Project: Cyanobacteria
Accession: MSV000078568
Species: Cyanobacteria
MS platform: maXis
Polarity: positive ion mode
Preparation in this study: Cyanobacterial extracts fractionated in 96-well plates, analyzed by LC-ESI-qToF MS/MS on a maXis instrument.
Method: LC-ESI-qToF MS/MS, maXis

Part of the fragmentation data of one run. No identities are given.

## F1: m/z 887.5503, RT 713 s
strong (>30%): 531.236 591.259 592.261 609.270
medium (5-30%): 226.951 515.249 548.242 549.248 550.249 559.230 560.237 590.249 607.255 608.261 610.269 619.288 632.382 869.552

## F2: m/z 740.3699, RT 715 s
strong (>30%): 226.955 559.272 560.275 619.291 620.297
medium (5-30%): 266.153 284.160 362.922 430.930 452.403 486.196 518.266 561.276 587.260 588.278 621.290 630.422 736.541

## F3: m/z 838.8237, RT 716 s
strong (>30%): 226.952 566.885
medium (5-30%): 158.963 223.094 226.883 227.955 294.939 348.216 362.928 430.916 431.918 481.259 585.452 634.880 635.244 702.857 770.841 778.631

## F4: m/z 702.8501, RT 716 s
strong (>30%): 226.953 430.914 559.270 619.289
medium (5-30%): 158.965 294.939 345.171 349.232 362.928 374.305 460.217 473.232 498.902 560.279 566.886 587.264 620.295 644.295

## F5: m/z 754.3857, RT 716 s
strong (>30%): 559.276 560.275 633.309 634.317 685.436 711.380
medium (5-30%): 158.967 219.096 226.950 430.906 561.281 587.266 588.292 686.432 709.381 710.381 712.386 713.394

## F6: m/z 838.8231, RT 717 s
strong (>30%): 226.953 362.931 430.918 566.887 702.862
medium (5-30%): 158.964 177.143 228.961 294.936 300.162 366.195 498.902 499.914 563.483 585.442 634.871 704.875 770.864

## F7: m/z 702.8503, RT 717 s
strong (>30%): 158.965 226.951 430.913 559.268 619.293 620.296
medium (5-30%): 362.923 431.915 439.210 473.224 495.264 498.905 560.278 570.774 587.262 644.303 644.792 645.300

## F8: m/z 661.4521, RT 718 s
strong (>30%): 132.994 225.077 264.271 298.912 362.930 438.230 489.318 495.272 524.806 549.338 601.438 602.440 658.523 658.629 659.614
medium (5-30%): 207.068 421.849 503.258

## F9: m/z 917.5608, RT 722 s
strong (>30%): 144.143 158.961 170.798 226.949 362.925 437.159 437.201 503.249 566.882 593.188 625.221 626.228 627.219 653.301 691.301 913.746 914.747 915.761

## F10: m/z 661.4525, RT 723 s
strong (>30%): 207.064 225.076 226.082 226.950 430.906 490.322 601.435 658.499 658.616 659.504 659.606
medium (5-30%): 222.978 226.213 279.140 293.178 294.249 456.831 458.857

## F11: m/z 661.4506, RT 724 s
strong (>30%): 129.167 226.951 430.911 437.226 439.199 457.843 495.257 522.949 546.384 549.338 601.447 602.444 658.498 658.605 659.488 659.537 659.617
medium (5-30%): 130.067

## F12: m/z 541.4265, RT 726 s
strong (>30%): 198.079 227.119
medium (5-30%): 48.941 74.992 109.102 181.079 182.084 199.084 200.111 206.118 228.122 245.133 273.154 290.696 338.340 497.398 538.583 539.585

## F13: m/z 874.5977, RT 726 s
strong (>30%): 226.950 618.367 619.381
medium (5-30%): 217.112 227.953 233.133 246.107 338.161 362.918 381.145 430.921 552.282 592.246 593.270 633.398 693.146 804.867 806.641

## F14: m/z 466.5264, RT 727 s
strong (>30%): 175.958 195.805 226.900 226.955 265.965 271.318 296.342 342.844 360.810 362.921 418.291 427.488 429.333 435.122 463.301 464.531

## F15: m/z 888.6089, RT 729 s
strong (>30%): 632.388 633.390 888.622
medium (5-30%): 395.250 531.237 549.246 559.234 591.261 592.261 609.268 610.266 634.392
weak (<5%): 260.124 505.289 548.240 593.267 608.259 870.560

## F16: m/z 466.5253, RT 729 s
strong (>30%): 143.999 158.970 178.219 214.252 226.950 242.254 242.281 243.288 249.775 270.312 283.034 330.338 347.744 351.297 415.025 422.478 455.876 464.535

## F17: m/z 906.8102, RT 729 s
strong (>30%): 226.954 537.224 631.252 702.859
medium (5-30%): 362.927 430.915 498.899 538.232 555.237 556.231 581.211 587.258 588.266 610.409 613.240 632.252 634.881 770.840

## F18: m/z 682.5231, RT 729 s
strong (>30%): 226.952 414.263 664.455 682.532
medium (5-30%): 129.987 135.009 135.113 256.268 293.205 311.317 383.136 429.333 430.928 456.829 471.497 662.702 677.141 679.712

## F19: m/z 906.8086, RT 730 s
strong (>30%): 158.967 226.952 537.219 555.237 566.888 581.217 631.250
medium (5-30%): 362.922 430.919 498.899 538.224 556.245 613.248 632.253 634.865 702.864 770.845 903.550

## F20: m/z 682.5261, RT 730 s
strong (>30%): 290.246 362.926 396.266 414.265 680.697
medium (5-30%): 158.964 165.098 355.257 356.265 357.216 390.039 440.197 447.960 526.312 539.257 570.226 579.665 638.530

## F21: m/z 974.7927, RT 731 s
strong (>30%): 226.952 362.927 430.915 838.833 906.812
medium (5-30%): 494.571 498.905 634.870 702.856 703.864 770.847 802.783 839.867 871.056 907.316 909.531 911.577 971.729

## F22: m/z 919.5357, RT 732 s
strong (>30%): 226.953 503.242 531.241 559.231 591.261 592.262 626.236 643.230 659.289 677.294
medium (5-30%): 260.180 379.928 507.157 593.278 623.852 625.241 766.442 917.567

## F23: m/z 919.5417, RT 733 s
strong (>30%): 226.950 430.917 591.262 592.256 625.211 917.547
medium (5-30%): 294.935 504.256 574.261 587.273 593.264 626.223 627.225 632.404 659.298 677.290 916.763 917.599

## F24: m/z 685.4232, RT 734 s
strong (>30%): 682.536 685.433
medium (5-30%): 414.261 683.542
weak (<5%): 147.007 151.122 222.108 226.950 243.951 293.990 365.867 372.256 412.313 415.260 416.257 474.940 498.913 682.713

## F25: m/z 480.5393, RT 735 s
strong (>30%): 184.886 200.199 226.957 228.227 242.290 256.259 270.317 278.920 345.132 362.449 371.177 372.164 412.325 425.502 437.504 477.519 478.540

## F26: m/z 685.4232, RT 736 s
strong (>30%): 414.262 682.536 683.540
medium (5-30%): 60.982 136.036 147.003 148.009 158.965 226.955 315.225 331.236 371.166 390.258 399.228 415.259 612.531 638.565 682.615

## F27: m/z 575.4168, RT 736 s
strong (>30%): 226.955 442.962 463.304 573.402
medium (5-30%): 129.138 235.125 256.253 303.009 306.717 318.317 352.176 447.890 464.301 474.853 492.540 572.248 573.306 573.830

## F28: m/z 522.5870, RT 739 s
strong (>30%): 184.889 284.291 520.581
medium (5-30%): 97.099 270.318 271.328 294.191 299.369 312.330 361.745 388.845 435.434 436.484 442.736 452.505 487.989 489.291 520.348

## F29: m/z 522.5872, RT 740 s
strong (>30%): 270.315 271.319 284.291 424.448 464.526 478.303 520.581
medium (5-30%): 179.042 227.954 388.851 409.469 444.921 462.364 490.798 496.821 519.799 520.362 520.394

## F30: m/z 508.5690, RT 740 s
strong (>30%): 151.151 172.867 254.285 256.267 258.308 271.318 284.345 314.338 320.220 354.978 371.156 372.177 390.173 391.987 439.155 505.389 505.425 506.567

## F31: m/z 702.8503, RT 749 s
strong (>30%): 158.964 226.952 362.927 430.914 566.883
medium (5-30%): 174.948 202.099 275.002 348.238 377.307 390.248 431.912 432.921 494.573 498.903 619.292 699.274 699.594

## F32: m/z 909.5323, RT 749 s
strong (>30%): 158.963 226.950 362.927 634.876 702.856 770.855
medium (5-30%): 114.148 294.938 430.914 492.117 498.905 555.279 566.890 613.214 631.245 632.408 636.940 838.844

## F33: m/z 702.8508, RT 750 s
strong (>30%): 158.965 226.951 362.923 430.916
medium (5-30%): 152.112 363.922 377.224 431.150 431.922 432.919 434.894 498.905 566.893 634.874 640.889 665.405 700.463 700.531
